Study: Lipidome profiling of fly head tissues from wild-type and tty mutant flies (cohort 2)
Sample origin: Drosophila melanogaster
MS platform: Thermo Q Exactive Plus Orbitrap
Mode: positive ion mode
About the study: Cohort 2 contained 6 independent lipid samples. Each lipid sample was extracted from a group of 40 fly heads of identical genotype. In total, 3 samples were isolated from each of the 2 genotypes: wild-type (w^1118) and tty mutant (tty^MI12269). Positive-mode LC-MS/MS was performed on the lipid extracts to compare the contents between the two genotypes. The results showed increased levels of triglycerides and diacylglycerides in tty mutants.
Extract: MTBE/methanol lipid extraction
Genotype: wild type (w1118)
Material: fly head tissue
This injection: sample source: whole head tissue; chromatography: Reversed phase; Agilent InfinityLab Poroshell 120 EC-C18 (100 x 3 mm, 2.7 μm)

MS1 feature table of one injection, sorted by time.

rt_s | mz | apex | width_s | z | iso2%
611 | 353.183 | 1.4e5 | 13 | - | -
612 | 854.575 | 3.8e5 | 15 | - | -
612 | 427.320 | 4.9e5 | 11 | - | -
612 | 516.354 | 1.4e5 | 10 | - | -
613 | 369.161 | 6.0e5 | 7 | - | -
613 | 1013.564 | 5.1e5 | 9 | 1 | 22
614 | 337.273 | 9.1e5 | 12 | 1 | -
614 | 903.377 | 6.4e5 | 13 | 1 | 21
614 | 811.051 | 4.7e5 | 14 | - | -
614 | 515.351 | 3.9e5 | 12 | - | -
614 | 833.064 | 3.9e5 | 16 | 2 | -
614 | 925.360 | 1.3e5 | 12 | 1 | -
614 | 400.342 | 3.9e5 | 12 | 1 | -
614 | 430.258 | 3.5e5 | 68 | - | -
614 | 920.404 | 3.3e5 | 13 | 1 | 25
614 | 413.323 | 1.7e5 | 13 | - | -
614 | 409.310 | 1.5e5 | 14 | - | -
614 | 428.324 | 1.4e5 | 12 | - | -
615 | 459.269 | 2.5e5 | 11 | 1 | -
616 | 810.549 | 5.6e5 | 11 | 1 | -
616 | 415.335 | 3.3e5 | 13 | 1 | -
616 | 408.368 | 3.0e5 | 13 | - | -
616 | 467.332 | 2.2e5 | 11 | - | -
616 | 626.483 | 1.3e5 | 12 | - | -
616 | 796.027 | 1.3e5 | 7 | 2 | -
616 | 393.260 | 1.6e5 | 12 | 1 | -
618 | 466.329 | 6.8e5 | 19 | - | -
618 | 527.379 | 1.4e5 | 15 | - | -
618 | 789.037 | 4.1e5 | 13 | 2 | -
618 | 628.355 | 2.9e5 | 13 | - | -
619 | 447.284 | 1.5e5 | 27 | 1 | -
619 | 554.345 | 2.7e5 | 15 | - | -
620 | 669.331 | 5.0e5 | 13 | 1 | -
620 | 343.284 | 1.4e5 | 12 | - | -
620 | 365.266 | 5.1e5 | 13 | - | -
620 | 691.312 | 4.9e5 | 16 | 1 | 10
621 | 526.377 | 1.1e6 | 14 | - | -
621 | 788.536 | 5.5e5 | 13 | - | -
621 | 582.457 | 1.6e5 | 11 | - | -
621 | 306.250 | 1.5e5 | 13 | - | -
621 | 360.310 | 1.5e5 | 12 | - | -
621 | 425.302 | 9.3e5 | 30 | 1 | -
621 | 766.522 | 4.8e5 | 13 | 2 | -
621 | 392.352 | 2.1e5 | 12 | 1 | -
621 | 583.384 | 1.8e5 | 11 | 1 | -
621 | 506.476 | 1.6e5 | 13 | - | -
621 | 505.463 | 1.3e5 | 14 | - | -
623 | 305.247 | 6.8e5 | 15 | - | -
623 | 505.472 | 4.7e5 | 15 | - | -
623 | 744.509 | 4.6e5 | 13 | 1 | -
623 | 341.305 | 3.9e5 | 12 | 1 | -
623 | 767.526 | 2.7e5 | 12 | - | -
623 | 602.273 | 1.3e5 | 8 | - | -
624 | 464.313 | 5.7e5 | 12 | - | -
624 | 580.291 | 3.1e5 | 12 | 1 | -
624 | 1007.604 | 2.1e5 | 9 | 1 | -
624 | 564.314 | 1.9e5 | 9 | - | -
624 | 442.389 | 1.3e5 | 11 | 1 | -
624 | 562.326 | 6.0e5 | 7 | 1 | 7
624 | 520.280 | 4.7e5 | 9 | - | -
624 | 985.622 | 3.8e5 | 9 | 1 | 25
624 | 518.321 | 3.6e5 | 11 | 1 | -
624 | 608.290 | 3.0e5 | 9 | - | -
624 | 542.321 | 3.0e5 | 9 | 1 | -
624 | 545.340 | 1.7e5 | 9 | - | -
624 | 1029.585 | 1.6e5 | 9 | 1 | -
625 | 454.329 | 6.8e5 | 12 | 1 | -
625 | 745.011 | 4.1e5 | 14 | 2 | -
625 | 327.229 | 3.8e5 | 13 | 1 | -
625 | 369.297 | 2.4e5 | 12 | 1 | -
625 | 569.428 | 1.9e5 | 12 | 1 | -
625 | 494.172 | 1.6e5 | 11 | - | -
625 | 501.297 | 1.5e5 | 6 | 2 | -
626 | 538.431 | 2.0e5 | 10 | - | -
626 | 394.344 | 1.6e5 | 9 | - | -
626 | 583.444 | 1.5e5 | 12 | 1 | -
627 | 380.277 | 1.9e5 | 10 | 1 | -
627 | 465.317 | 2.1e5 | 11 | - | -
628 | 375.304 | 2.2e5 | 13 | - | -
628 | 393.315 | 1.4e5 | 16 | 1 | -
628 | 722.998 | 3.1e5 | 11 | 2 | -
628 | 355.183 | 2.6e5 | 9 | - | -
628 | 572.368 | 1.7e5 | 11 | - | -
629 | 329.221 | 1.7e5 | 6 | - | -
630 | 826.494 | 1.4e5 | 9 | - | -
630 | 319.185 | 2.1e5 | 13 | - | -
631 | 541.366 | 9.5e5 | 10 | - | -
631 | 722.496 | 3.3e5 | 15 | - | -
631 | 550.386 | 2.3e5 | 15 | 1 | -
631 | 411.303 | 1.9e5 | 11 | - | -
631 | 617.384 | 1.7e5 | 8 | - | -
631 | 565.355 | 1.3e5 | 10 | - | -
631 | 623.401 | 7.1e5 | 9 | - | -
631 | 451.318 | 5.9e5 | 11 | 1 | -
631 | 317.179 | 4.3e5 | 12 | 1 | -
631 | 411.325 | 3.4e5 | 12 | 1 | -
631 | 400.185 | 1.6e5 | 10 | - | -
631 | 417.154 | 1.3e5 | 8 | - | -
632 | 700.483 | 2.5e5 | 15 | 2 | -
632 | 443.261 | 1.3e5 | 11 | - | -
632 | 405.198 | 1.2e6 | 13 | 1 | -
632 | 339.169 | 5.0e5 | 13 | 1 | -
632 | 377.199 | 3.4e5 | 11 | 1 | -
632 | 325.213 | 1.8e5 | 14 | 1 | -
632 | 430.389 | 1.3e5 | 11 | - | -
633 | 369.240 | 1.0e6 | 12 | - | -
633 | 564.352 | 6.9e5 | 11 | - | -
633 | 399.182 | 6.6e5 | 13 | - | -
633 | 653.472 | 3.8e5 | 6 | 1 | -
633 | 624.405 | 3.5e5 | 7 | - | -
633 | 542.370 | 2.9e5 | 9 | - | -
633 | 435.269 | 2.6e5 | 15 | 1 | -
633 | 465.207 | 2.5e5 | 19 | 1 | -
633 | 487.201 | 2.3e5 | 14 | - | -
633 | 494.405 | 2.1e5 | 10 | 1 | -
633 | 628.194 | 2.0e5 | 11 | 1 | 30
633 | 379.262 | 2.0e5 | 12 | 1 | -
633 | 481.185 | 1.9e5 | 11 | 1 | -
633 | 683.410 | 1.9e5 | 7 | 1 | -
633 | 699.388 | 1.6e5 | 8 | 1 | -
633 | 628.471 | 1.3e5 | 11 | - | -
633 | 304.261 | 7.2e5 | 14 | - | -
633 | 415.154 | 1.6e5 | 13 | 1 | -
633 | 320.258 | 1.3e5 | 12 | - | -
634 | 333.151 | 2.7e5 | 11 | - | -
634 | 370.243 | 2.1e5 | 12 | - | -
635 | 349.237 | 2.4e5 | 12 | - | -
635 | 305.264 | 1.5e5 | 15 | - | -
636 | 678.470 | 1.9e5 | 12 | 2 | -
636 | 377.320 | 3.9e5 | 10 | 1 | -
636 | 376.342 | 2.4e5 | 10 | 1 | -
636 | 530.321 | 2.2e5 | 12 | 1 | -
636 | 371.219 | 1.7e5 | 13 | 1 | -
636 | 499.360 | 1.5e5 | 12 | - | -
639 | 325.271 | 3.7e5 | 13 | - | -
640 | 303.289 | 1.9e5 | 12 | - | -
641 | 599.402 | 3.0e5 | 7 | 1 | -
641 | 577.420 | 2.2e5 | 7 | 1 | -
641 | 912.617 | 1.8e5 | 15 | - | -
641 | 365.266 | 2.8e5 | 13 | - | -
641 | 457.185 | 2.0e5 | 11 | - | -
641 | 455.334 | 1.8e5 | 13 | 1 | -
642 | 353.200 | 3.4e5 | 9 | - | -
643 | 375.182 | 5.6e5 | 9 | 1 | -
643 | 553.420 | 2.9e5 | 8 | 1 | 13
643 | 890.604 | 2.0e5 | 11 | - | -
643 | 913.119 | 1.5e5 | 11 | - | -
643 | 870.614 | 1.3e5 | 13 | - | -
643 | 656.457 | 1.3e5 | 13 | - | -
643 | 576.405 | 1.3e5 | 7 | 1 | -
643 | 315.169 | 3.4e5 | 10 | 1 | -
643 | 382.202 | 3.0e5 | 9 | - | -
643 | 463.201 | 2.8e5 | 9 | 1 | -
644 | 391.154 | 1.7e5 | 9 | - | -
644 | 300.199 | 4.1e5 | 9 | - | -
644 | 450.378 | 1.7e5 | 15 | - | -
645 | 575.402 | 4.0e5 | 7 | - | -
645 | 381.370 | 3.2e5 | 11 | 1 | -
645 | 364.343 | 2.5e5 | 10 | - | -
645 | 419.261 | 1.6e5 | 9 | 1 | -
645 | 323.255 | 1.5e5 | 14 | - | -
645 | 427.320 | 1.3e5 | 9 | - | -
646 | 456.404 | 1.1e6 | 15 | - | -
646 | 386.325 | 1.0e6 | 12 | 1 | -
646 | 517.472 | 8.4e5 | 16 | - | -
646 | 461.285 | 4.8e5 | 7 | - | -
646 | 868.590 | 3.1e5 | 13 | 2 | -
646 | 891.106 | 2.2e5 | 12 | - | -
646 | 452.870 | 1.9e5 | 31 | - | -
646 | 326.305 | 1.8e5 | 8 | - | -
646 | 655.488 | 1.7e5 | 5 | 1 | -
646 | 429.336 | 1.6e5 | 11 | - | -
646 | 441.207 | 1.3e5 | 9 | - | -
647 | 402.357 | 5.0e5 | 11 | - | -
647 | 407.349 | 2.0e5 | 11 | - | -
648 | 348.287 | 1.4e5 | 8 | - | -
648 | 457.408 | 3.7e5 | 14 | 1 | -
648 | 405.278 | 2.8e5 | 10 | - | -
648 | 376.333 | 1.8e5 | 10 | - | -
648 | 826.588 | 1.7e5 | 11 | - | -
648 | 891.607 | 1.3e5 | 13 | - | -
649 | 846.577 | 4.0e5 | 12 | 1 | -
649 | 451.337 | 2.7e5 | 11 | - | -
649 | 337.270 | 2.1e5 | 19 | - | -
649 | 406.352 | 1.9e5 | 9 | 1 | -
649 | 338.107 | 1.8e5 | 19 | - | -
649 | 388.341 | 1.5e5 | 10 | - | -
649 | 403.360 | 1.5e5 | 9 | - | -
649 | 736.577 | 1.3e5 | 6 | - | -
649 | 544.337 | 3.3e5 | 11 | 1 | -
649 | 735.487 | 3.2e5 | 11 | 2 | -
649 | 746.478 | 2.3e5 | 12 | 2 | -
649 | 542.321 | 2.3e5 | 12 | - | -
649 | 1001.627 | 2.1e5 | 12 | - | -
649 | 650.411 | 1.4e5 | 4 | - | -
649 | 479.329 | 1.3e5 | 9 | 2 | -
650 | 756.967 | 3.3e5 | 5 | 2 | -
650 | 518.475 | 3.0e5 | 13 | - | -
650 | 368.425 | 2.2e5 | 13 | 1 | -
650 | 516.306 | 1.3e5 | 9 | - | -
650 | 450.334 | 8.1e5 | 11 | - | -
650 | 555.449 | 5.2e5 | 13 | 1 | -
650 | 979.645 | 4.4e5 | 10 | - | -
650 | 569.465 | 3.4e5 | 13 | - | -
650 | 411.308 | 3.0e5 | 11 | 1 | -
650 | 969.155 | 2.8e5 | 8 | - | -
650 | 735.574 | 2.1e5 | 7 | - | -
650 | 567.315 | 1.6e5 | 11 | - | -
650 | 782.561 | 1.6e5 | 11 | - | -
650 | 946.671 | 1.4e5 | 3 | 1 | -
650 | 854.068 | 1.3e5 | 4 | - | -
651 | 958.165 | 4.2e5 | 7 | 2 | -
651 | 847.079 | 3.5e5 | 8 | 1 | -
651 | 518.321 | 3.4e5 | 10 | - | -
651 | 969.656 | 1.6e5 | 7 | - | -
651 | 454.867 | 1.5e5 | 30 | - | -
651 | 957.663 | 1.1e6 | 10 | 1 | 13
651 | 517.366 | 7.7e5 | 14 | 1 | 8
651 | 734.986 | 4.2e5 | 10 | - | -
651 | 723.995 | 1.8e5 | 10 | 2 | -
651 | 980.146 | 1.4e5 | 10 | - | -
652 | 566.312 | 4.7e5 | 12 | - | -
652 | 396.259 | 4.1e5 | 13 | - | -
652 | 588.294 | 1.9e5 | 13 | - | -
652 | 947.173 | 1.5e5 | 4 | - | -
652 | 397.253 | 1.5e5 | 12 | - | -
652 | 570.468 | 1.4e5 | 11 | - | -
652 | 824.564 | 4.6e5 | 10 | 2 | -
652 | 507.303 | 3.7e5 | 9 | 1 | -
652 | 745.977 | 3.6e5 | 10 | - | -
652 | 550.335 | 3.0e5 | 12 | - | -
652 | 604.471 | 2.3e5 | 8 | - | -
652 | 487.317 | 2.3e5 | 12 | 1 | -
652 | 582.284 | 1.5e5 | 12 | - | -
652 | 432.387 | 1.3e5 | 8 | - | -
654 | 968.653 | 2.2e5 | 9 | - | -
654 | 825.567 | 2.4e5 | 13 | - | -
654 | 899.503 | 1.9e5 | 27 | - | -
654 | 541.355 | 1.6e5 | 6 | - | -
655 | 473.430 | 7.9e5 | 7 | - | -
655 | 367.281 | 7.0e5 | 15 | - | -
655 | 523.360 | 2.5e5 | 11 | - | -
655 | 487.819 | 1.8e5 | 9 | - | -
655 | 444.378 | 1.5e5 | 5 | - | -
655 | 594.311 | 3.1e5 | 15 | 1 | -
655 | 980.649 | 2.3e5 | 11 | 1 | -
656 | 802.551 | 4.8e5 | 10 | 2 | -
656 | 487.446 | 2.6e5 | 7 | - | -
656 | 345.299 | 2.0e5 | 15 | - | -
656 | 445.375 | 1.8e5 | 6 | - | -
656 | 474.433 | 1.7e5 | 8 | - | -
657 | 431.384 | 3.4e5 | 8 | - | -
657 | 368.285 | 1.8e5 | 15 | - | -
657 | 383.313 | 1.4e5 | 8 | - | -
657 | 424.263 | 1.6e5 | 12 | - | -
658 | 395.276 | 1.2e6 | 13 | 1 | -
658 | 494.360 | 2.1e5 | 14 | 1 | -
658 | 781.541 | 1.8e5 | 13 | - | -
658 | 366.139 | 1.7e5 | 54 | - | -
658 | 387.303 | 1.6e5 | 15 | 1 | -
659 | 399.177 | 1.7e5 | 63 | - | -
659 | 362.326 | 1.5e5 | 16 | - | -
659 | 429.261 | 1.4e5 | 4 | - | -
660 | 355.284 | 4.5e5 | 14 | 1 | -
660 | 780.538 | 3.6e5 | 12 | 2 | -
660 | 390.321 | 2.9e5 | 12 | 1 | -
660 | 814.530 | 2.4e5 | 9 | 1 | -
660 | 786.531 | 1.3e5 | 8 | - | -
660 | 703.419 | 2.5e5 | 13 | 1 | -
660 | 419.170 | 2.0e5 | 13 | - | -
660 | 433.307 | 1.6e5 | 11 | - | -
661 | 566.367 | 9.4e5 | 12 | 1 | -
661 | 323.255 | 2.0e5 | 13 | - | -
662 | 449.302 | 1.5e5 | 10 | 1 | -
663 | 319.224 | 3.0e5 | 18 | - | -
663 | 567.360 | 1.6e5 | 8 | - | -
663 | 599.434 | 3.9e5 | 10 | 1 | 10
663 | 544.386 | 3.8e5 | 12 | 1 | -
663 | 417.169 | 2.9e5 | 14 | - | -
664 | 379.215 | 1.2e6 | 12 | 1 | -
664 | 319.194 | 4.4e5 | 12 | - | -
664 | 445.277 | 4.1e5 | 14 | - | -
664 | 533.504 | 3.2e5 | 15 | - | -
664 | 413.319 | 2.6e5 | 11 | 1 | -
664 | 685.425 | 1.6e5 | 14 | - | -
664 | 710.439 | 1.5e5 | 13 | - | -
664 | 649.457 | 1.5e5 | 12 | - | -
664 | 643.407 | 1.5e5 | 10 | 1 | -
664 | 335.166 | 4.0e5 | 12 | 1 | 63
664 | 758.525 | 2.9e5 | 14 | 2 | -
664 | 403.230 | 1.4e5 | 16 | - | -
665 | 363.237 | 4.2e5 | 12 | 1 | 21
665 | 637.388 | 2.5e5 | 11 | - | -
665 | 639.388 | 1.5e5 | 11 | - | -
665 | 385.219 | 1.4e5 | 13 | - | -
665 | 401.197 | 1.2e6 | 13 | 1 | -
665 | 621.415 | 6.1e5 | 11 | 1 | 11
665 | 305.244 | 4.8e5 | 9 | - | -
665 | 709.436 | 3.8e5 | 13 | - | -
665 | 597.400 | 3.6e5 | 8 | - | -
665 | 469.330 | 2.5e5 | 8 | 1 | -
665 | 629.439 | 2.2e5 | 11 | - | -
665 | 687.442 | 2.0e5 | 12 | 1 | -
665 | 363.274 | 1.7e5 | 12 | - | -
665 | 421.292 | 1.6e5 | 11 | - | -
665 | 423.188 | 1.5e5 | 13 | - | -
665 | 365.266 | 1.5e5 | 10 | - | -
665 | 369.218 | 1.4e5 | 13 | - | -
665 | 926.523 | 1.3e5 | 32 | - | -
666 | 568.191 | 2.4e5 | 9 | 1 | 23
666 | 618.330 | 1.3e5 | 12 | - | -
666 | 467.223 | 1.3e5 | 18 | - | -
667 | 929.655 | 1.3e5 | 12 | 1 | -
667 | 925.519 | 2.3e5 | 55 | - | -
667 | 923.638 | 1.4e5 | 11 | - | -
668 | 489.217 | 3.1e5 | 19 | 1 | -
668 | 737.014 | 2.2e5 | 11 | - | -
668 | 602.356 | 2.1e5 | 10 | 1 | -
668 | 424.282 | 4.3e5 | 12 | 1 | -
669 | 710.530 | 1.3e5 | 6 | 1 | -
669 | 552.402 | 2.7e5 | 14 | - | -
670 | 519.488 | 1.2e6 | 12 | 1 | 7
670 | 736.512 | 2.4e5 | 13 | - | -
670 | 362.302 | 1.5e5 | 10 | 1 | -
670 | 483.200 | 1.9e5 | 19 | - | -
670 | 714.499 | 1.9e5 | 12 | 2 | -
670 | 574.384 | 1.5e5 | 11 | 1 | -
671 | 488.394 | 1.4e5 | 12 | - | -
671 | 493.350 | 2.5e5 | 11 | 1 | -
672 | 313.211 | 1.5e5 | 13 | - | -
673 | 473.431 | 8.9e5 | 10 | 1 | -
673 | 306.276 | 5.5e5 | 15 | 1 | -
673 | 431.384 | 4.3e5 | 10 | 1 | -
673 | 423.344 | 1.5e5 | 13 | - | -
674 | 487.447 | 3.0e5 | 11 | 1 | -
675 | 482.360 | 2.1e5 | 13 | - | -
676 | 532.337 | 4.0e5 | 15 | - | -
677 | 344.984 | 1.3e5 | 22 | - | -
677 | 566.462 | 1.5e5 | 12 | - | -
677 | 692.486 | 1.3e5 | 14 | - | -
678 | 511.359 | 4.6e5 | 12 | - | -
678 | 958.456 | 3.4e5 | 9 | 1 | 20
679 | 904.620 | 1.6e5 | 12 | 2 | -
679 | 916.409 | 1.8e5 | 11 | 1 | 20
681 | 918.887 | 1.3e5 | 9 | 2 | -
681 | 406.344 | 3.1e5 | 11 | 1 | 32
681 | 883.109 | 1.9e5 | 13 | 2 | -
681 | 915.837 | 1.4e5 | 3 | 1 | -
681 | 944.418 | 1.4e5 | 12 | - | -
682 | 411.300 | 7.8e5 | 12 | 1 | 32
682 | 902.896 | 7.5e5 | 8 | 1 | -
682 | 989.352 | 7.0e5 | 10 | - | -
682 | 389.318 | 3.6e5 | 11 | - | -
682 | 1046.460 | 3.2e5 | 7 | - | -
682 | 356.292 | 1.8e5 | 15 | - | -
682 | 1047.965 | 1.6e5 | 8 | - | -
682 | 943.420 | 1.4e5 | 12 | - | -
683 | 948.351 | 1.4e5 | 7 | 2 | -
683 | 990.355 | 3.7e5 | 11 | 1 | -
683 | 465.217 | 3.3e5 | 11 | - | -
684 | 332.292 | 7.5e5 | 13 | 1 | -
684 | 1046.962 | 4.5e5 | 7 | 2 | -
684 | 377.197 | 3.3e5 | 11 | - | -
684 | 1185.571 | 2.5e5 | 9 | 1 | -
684 | 882.607 | 1.9e5 | 11 | - | -
684 | 459.353 | 1.8e5 | 11 | 1 | -
684 | 522.436 | 1.5e5 | 12 | 1 | -
684 | 617.536 | 1.4e5 | 10 | 1 | -
684 | 310.310 | 5.9e5 | 11 | 1 | -
684 | 355.215 | 2.6e5 | 11 | - | -
685 | 359.315 | 1.0e6 | 13 | - | -
685 | 376.342 | 9.1e5 | 12 | 1 | -
685 | 421.277 | 2.5e5 | 11 | 1 | -
685 | 860.594 | 2.2e5 | 11 | - | -
685 | 478.178 | 3.4e5 | 11 | 1 | 23
685 | 415.273 | 2.7e5 | 11 | 1 | -
685 | 443.223 | 2.3e5 | 10 | 1 | -
685 | 459.200 | 2.2e5 | 11 | - | -
685 | 547.458 | 1.8e5 | 11 | - | -
685 | 465.207 | 1.8e5 | 26 | - | -
686 | 341.305 | 3.2e5 | 14 | 1 | -
686 | 579.433 | 1.9e5 | 10 | - | -
686 | 345.218 | 1.4e5 | 10 | - | -
686 | 317.185 | 2.4e5 | 10 | - | -
686 | 437.255 | 1.5e5 | 10 | - | -
687 | 360.319 | 2.3e5 | 13 | - | -
687 | 463.300 | 1.5e5 | 10 | 1 | -
688 | 545.504 | 4.3e5 | 18 | - | -
688 | 411.325 | 2.5e5 | 27 | - | -
688 | 397.271 | 2.1e5 | 13 | - | -
688 | 861.095 | 1.9e5 | 14 | 2 | -
689 | 562.164 | 2.4e5 | 10 | 1 | -
689 | 788.552 | 1.7e5 | 11 | 1 | -
690 | 502.410 | 1.7e5 | 12 | 1 | -
690 | 838.580 | 2.3e5 | 14 | 2 | -
690 | 546.507 | 1.8e5 | 14 | - | -
691 | 334.270 | 2.1e5 | 11 | 1 | -
691 | 467.292 | 2.0e5 | 11 | - | -
691 | 483.365 | 1.5e5 | 11 | - | -
692 | 437.287 | 1.2e6 | 14 | 1 | -
